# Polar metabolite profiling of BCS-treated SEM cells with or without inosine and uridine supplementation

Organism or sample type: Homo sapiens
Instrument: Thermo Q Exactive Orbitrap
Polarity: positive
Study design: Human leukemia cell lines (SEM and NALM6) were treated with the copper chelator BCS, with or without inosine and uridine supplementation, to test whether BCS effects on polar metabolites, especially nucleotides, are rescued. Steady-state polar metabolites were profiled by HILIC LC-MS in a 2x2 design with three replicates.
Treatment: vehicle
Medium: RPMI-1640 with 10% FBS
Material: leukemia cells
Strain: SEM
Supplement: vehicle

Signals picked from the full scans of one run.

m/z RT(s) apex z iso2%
152.107 157 2.4e5 - -
124.112 158 5.6e5 - -
357.235 158 5.0e5 - -
135.080 158 3.2e5 - -
357.087 158 3.1e5 - -
150.027 158 2.8e5 - -
150.128 158 2.8e5 - -
628.536 158 2.5e5 - -
181.159 158 2.4e5 - -
312.114 158 2.2e5 - -
482.405 158 1.9e5 - -
358.367 160 8.2e5 - -
477.309 160 4.4e5 - -
125.096 160 4.0e5 - -
719.540 160 3.1e5 - -
778.008 160 3.1e5 - -
172.097 160 2.5e5 - -
695.925 160 2.5e5 - -
647.411 160 2.4e5 - -
163.148 160 2.4e5 - -
202.180 160 1.8e5 - -
253.128 161 6.2e5 - -
184.170 161 3.3e5 - -
270.154 161 3.2e5 - -
237.169 161 3.0e5 - -
192.069 161 2.5e5 - -
213.168 162 3.9e5 - -
181.026 162 2.9e5 - -
178.159 162 2.5e5 - -
152.071 162 1.7e5 - -
168.123 163 7.9e5 - -
276.195 163 6.9e5 - -
403.305 163 3.5e5 - -
254.211 163 1.8e5 - -
461.358 164 5.8e5 - -
130.086 164 5.2e5 - -
89.060 164 4.3e5 - -
298.096 164 2.7e5 - -
100.076 164 2.6e5 - -
104.070 164 2.5e5 - -
214.144 164 2.5e5 - -
721.591 164 2.0e5 - -
138.091 165 4.4e5 - -
206.075 165 2.4e5 - -
368.263 165 1.7e5 - -
243.099 166 2.8e5 - -
136.112 166 2.8e5 - -
720.551 166 2.1e5 - -
188.055 168 8.0e5 - -
126.055 168 2.5e5 - -
219.057 168 2.4e5 - -
395.399 168 2.1e5 - -
384.222 169 3.1e5 - -
548.504 169 2.4e5 - -
135.102 169 2.1e5 - -
355.063 170 6.7e5 - -
294.054 170 5.3e5 - -
256.093 170 2.1e5 - -
208.154 170 1.8e5 - -
155.081 171 4.6e5 - -
206.066 171 2.2e5 - -
170.154 171 1.9e5 - -
640.587 171 1.6e5 - -
609.400 172 2.6e5 - -
906.602 172 2.2e5 - -
797.586 172 2.2e5 - -
203.175 173 4.7e5 - -
538.520 173 2.1e5 - -
721.591 173 1.9e5 - -
812.541 173 1.9e5 - -
479.945 175 6.3e5 - -
209.102 175 6.1e5 - -
156.102 175 4.2e5 - -
705.525 175 1.9e5 - -
171.113 176 7.4e5 - -
422.977 176 2.9e5 - -
689.453 176 2.7e5 - -
800.021 176 2.5e5 - -
124.039 176 2.3e5 - -
799.637 176 2.2e5 - -
887.564 176 2.1e5 - -
801.618 176 2.0e5 - -
860.613 176 1.9e5 - -
795.570 176 1.9e5 - -
690.541 176 1.7e5 - -
779.576 176 1.5e5 - -
457.303 177 3.0e5 - -
733.483 177 2.9e5 - -
174.112 177 2.8e5 - -
854.570 177 2.5e5 - -
139.075 177 2.4e5 - -
840.643 177 2.3e5 - -
589.051 177 2.0e5 - -
777.559 177 1.9e5 - -
876.928 177 1.7e5 - -
755.994 178 3.0e5 - -
852.545 178 2.8e5 - -
628.536 178 2.0e5 - -
767.576 178 2.0e5 - -
482.905 179 4.4e5 - -
842.955 179 4.1e5 - -
777.506 179 2.6e5 2 -
869.980 179 2.4e5 - -
749.474 179 2.1e5 - -
858.599 179 1.8e5 - -
188.092 179 1.6e5 - -
81.505 179 1.5e5 - -
571.687 179 1.5e5 - -
846.903 180 6.5e5 1 -
804.988 180 2.6e5 - -
311.073 180 2.5e5 - -
426.013 180 2.3e5 - -
735.461 180 2.2e5 - -
394.352 180 2.2e5 - -
314.181 180 2.1e5 - -
757.973 180 2.0e5 - -
722.507 180 2.0e5 - -
740.521 180 1.9e5 - -
748.525 180 1.7e5 - -
873.555 181 3.7e5 2 -
502.041 181 3.3e5 - -
808.521 181 2.6e5 - -
761.463 181 2.5e5 - -
343.187 181 2.4e5 - -
896.071 181 2.4e5 - -
313.103 181 2.0e5 - -
713.948 181 1.7e5 - -
826.497 183 3.0e5 - -
412.936 183 2.9e5 - -
102.055 183 2.8e5 - -
783.475 183 2.0e5 - -
213.098 183 2.0e5 - -
505.982 183 1.6e5 - -
804.486 184 4.6e5 - -
445.729 184 4.2e5 - -
875.916 184 3.9e5 - -
487.005 184 2.7e5 - -
848.901 184 2.4e5 - -
408.002 184 2.3e5 - -
838.556 184 2.1e5 - -
217.071 184 1.7e5 - -
428.951 185 3.1e5 - -
421.760 185 2.8e5 - -
825.487 185 2.6e5 - -
843.543 185 2.0e5 - -
771.607 185 1.8e5 - -
446.003 186 6.2e5 - -
354.120 186 3.5e5 - -
202.180 186 3.4e5 - -
799.519 186 2.8e5 - -
438.378 186 2.7e5 - -
733.982 186 2.6e5 - -
821.532 186 2.6e5 - -
702.499 186 2.2e5 - -
312.114 186 2.0e5 - -
370.279 186 2.0e5 - -
749.976 186 1.7e5 - -
425.287 186 1.6e5 - -
111.493 187 2.5e5 - -
757.472 187 2.5e5 - -
315.088 187 2.0e5 - -
721.591 187 1.7e5 - -
446.010 188 7.9e5 - -
140.082 188 2.4e5 - -
139.050 188 2.2e5 - -
673.911 188 2.1e5 - -
445.927 188 1.9e5 - -
98.071 188 1.9e5 - -
445.936 190 4.0e5 - -
669.421 190 2.4e5 - -
609.388 190 2.3e5 - -
136.112 190 1.7e5 - -
449.968 191 7.9e5 - -
841.947 191 6.6e5 - -
838.007 191 2.9e5 - -
843.945 191 2.4e5 - -
605.550 191 2.1e5 - -
214.090 191 1.5e5 - -
170.045 191 1.4e5 - -
147.092 192 1.7e5 - -
512.344 192 1.7e5 - -
253.128 192 1.7e5 - -
822.635 192 1.5e5 - -
149.071 192 1.5e5 - -
691.433 193 2.5e5 - -
473.279 193 2.2e5 - -
379.248 193 2.0e5 - -
184.097 193 2.0e5 - -
483.969 193 1.7e5 - -
367.268 193 1.6e5 - -
180.175 193 1.6e5 - -
71.939 194 3.4e5 - -
449.981 194 2.3e5 - -
477.309 194 2.1e5 - -
450.973 194 1.7e5 - -
446.226 195 3.3e5 - -
445.721 195 2.5e5 - -
128.070 195 1.2e5 - -
425.287 196 1.9e5 - -
230.248 196 1.5e5 - -
314.146 196 1.4e5 - -
368.720 196 1.4e5 - -
650.467 198 2.0e5 - -
123.080 198 1.6e5 - -
172.141 198 1.4e5 - -
380.168 199 3.6e5 - -
150.055 199 1.6e5 - -
243.099 199 1.4e5 - -
367.195 199 1.0e5 - -
184.133 200 1.6e5 - -
355.063 201 1.9e5 - -
283.078 201 1.7e5 - -
537.192 201 1.5e5 - -
343.113 202 6.7e5 - -
152.071 202 3.6e5 - -
332.330 202 2.2e5 - -
852.546 202 2.1e5 - -
246.114 202 1.9e5 - -
368.264 202 1.2e5 - -
691.433 202 1.2e5 - -
414.035 203 5.9e5 - -
202.107 203 4.6e5 - -
113.071 203 3.8e5 - -
240.152 203 2.2e5 - -
219.057 203 2.1e5 - -
90.108 203 1.7e5 - -
203.103 203 1.7e5 - -
261.130 203 1.6e5 - -
563.346 203 1.4e5 - -
222.122 203 1.3e5 - -
708.487 203 1.3e5 - -
322.295 203 1.3e5 - -
258.170 203 1.2e5 - -
146.117 204 1.3e5 - -
215.139 204 1.3e5 - -
156.065 204 1.2e5 - -
213.168 204 1.1e5 - -
168.065 206 3.7e5 - -
245.095 206 2.5e5 - -
260.185 206 1.6e5 - -
328.109 206 1.4e5 - -
310.110 206 1.4e5 - -
174.076 206 1.3e5 - -
235.007 207 4.0e5 - -
128.042 207 1.0e5 - -
131.034 208 5.0e5 - -
186.076 208 3.6e5 - -
198.087 208 2.5e5 - -
776.555 208 1.3e5 - -
384.222 208 1.2e5 - -
196.126 208 1.2e5 - -
371.315 208 1.0e5 - -
450.974 208 9.9e4 - -
84.620 209 1.8e5 - -
87.510 209 1.4e5 - -
140.081 209 1.3e5 - -
228.232 209 1.0e5 - -
446.003 210 3.4e5 - -
127.086 210 1.9e5 - -
147.092 210 1.3e5 - -
218.139 211 5.1e5 - -
413.785 211 2.8e5 - -
869.942 211 1.6e5 - -
845.438 211 1.5e5 - -
241.027 211 1.3e5 - -
721.591 211 9.8e4 - -
203.103 211 9.2e4 - -
491.983 212 5.4e5 1 -
241.154 212 3.7e5 - -
87.399 212 2.4e5 - -
164.055 212 1.5e5 - -
736.574 212 1.2e5 - -
71.939 214 3.3e5 - -
304.299 214 2.6e5 - -
230.066 214 2.4e5 - -
445.936 214 2.0e5 - -
72.050 214 1.6e5 - -
206.083 214 1.6e5 - -
120.065 214 1.5e5 - -
422.336 214 1.5e5 - -
90.547 214 1.4e5 - -
184.133 214 1.0e5 - -
126.055 214 9.5e4 - -
138.055 214 9.2e4 - -
340.348 214 8.8e4 - -
851.542 215 1.6e5 - -
271.092 215 1.3e5 - -
194.117 215 1.1e5 - -
229.154 215 9.9e4 - -
203.062 215 9.8e4 - -
540.833 216 1.3e5 - -
506.256 216 1.0e5 - -
830.906 216 9.4e4 - -
446.220 217 1.2e5 - -
413.944 217 1.1e5 - -
216.196 217 1.0e5 - -
184.006 218 1.5e5 - -
123.092 218 9.9e4 - -
294.154 219 1.2e5 - -
771.606 219 1.0e5 - -
155.045 219 9.5e4 - -
844.434 221 2.6e5 - -
87.399 221 2.5e5 - -
172.060 221 2.3e5 - -
337.329 221 1.3e5 - -
81.045 221 1.3e5 - -
174.076 221 1.1e5 - -
368.425 221 1.0e5 - -
330.336 221 8.5e4 - -
403.119 222 1.1e5 - -
90.055 222 8.6e4 - -
533.388 222 8.2e4 - -
116.070 222 8.0e4 - -
150.112 223 4.8e5 - -
90.108 223 2.8e5 - -
139.050 223 1.3e5 - -
240.070 223 1.2e5 - -
731.604 223 1.1e5 - -
732.586 223 9.2e4 - -
162.076 224 4.9e5 - -
414.222 224 3.3e5 - -
781.461 224 8.0e4 - -
255.043 225 7.5e5 - -
371.314 225 1.1e5 - -
239.175 225 8.5e4 - -
461.207 225 7.8e4 - -
83.060 226 4.8e5 - -
158.117 226 2.8e5 - -
281.099 226 1.4e5 - -
594.030 226 1.4e5 - -
368.264 226 1.1e5 - -
577.413 226 1.0e5 - -
146.117 226 9.6e4 - -
152.071 226 9.0e4 - -
90.108 227 2.4e5 - -
604.058 227 1.4e5 - -
719.541 227 1.0e5 - -
874.569 227 8.4e4 - -
572.085 229 2.3e5 - -
337.031 229 2.0e5 - -
87.623 229 1.2e5 - -
73.076 229 1.0e5 - -
101.071 229 9.6e4 - -
322.294 229 9.5e4 - -
433.330 229 9.4e4 - -
350.326 229 8.5e4 - -
178.118 230 1.2e5 - -
137.059 230 1.1e5 - -
186.222 230 1.1e5 - -
112.039 230 8.8e4 - -
190.107 230 8.1e4 - -
118.065 231 2.5e5 - -
103.054 231 1.4e5 - -
562.057 231 1.4e5 - -
174.128 231 1.1e5 - -
152.107 231 1.1e5 - -
246.170 231 1.0e5 - -
163.112 231 8.8e4 - -
413.780 232 5.9e5 - -
414.042 232 5.1e5 - -
152.047 232 9.9e4 - -
174.107 232 8.8e4 - -
220.123 232 8.4e4 - -
413.773 233 3.6e5 - -
414.051 233 3.0e5 - -
158.090 233 2.0e5 - -
150.128 233 1.8e5 - -
115.069 233 1.6e5 - -
131.049 233 1.4e5 - -
171.103 233 1.2e5 - -
84.620 233 1.2e5 - -
380.337 233 1.0e5 - -
174.076 233 9.9e4 - -
434.312 233 9.8e4 - -
561.331 233 9.8e4 - -
72.050 233 9.5e4 - -
213.160 233 8.8e4 - -
175.148 233 7.4e4 - -
90.547 234 1.2e5 - -
548.504 234 1.1e5 - -
297.135 234 9.3e4 - -
733.479 234 6.9e4 - -
353.324 235 1.1e5 - -
199.116 235 1.1e5 - -
217.140 235 1.0e5 - -
228.232 235 9.8e4 - -
284.294 235 9.4e4 - -
299.161 235 8.4e4 - -
200.184 235 7.7e4 - -
121.084 237 5.5e5 - -
414.781 237 1.1e5 - -
816.643 237 1.0e5 - -
756.550 237 8.5e4 - -
176.051 237 8.3e4 - -
83.060 238 5.0e5 - -
111.081 238 3.3e5 - -
176.122 238 1.2e5 - -
814.686 238 1.2e5 - -
128.107 238 1.2e5 - -
144.065 238 8.4e4 - -
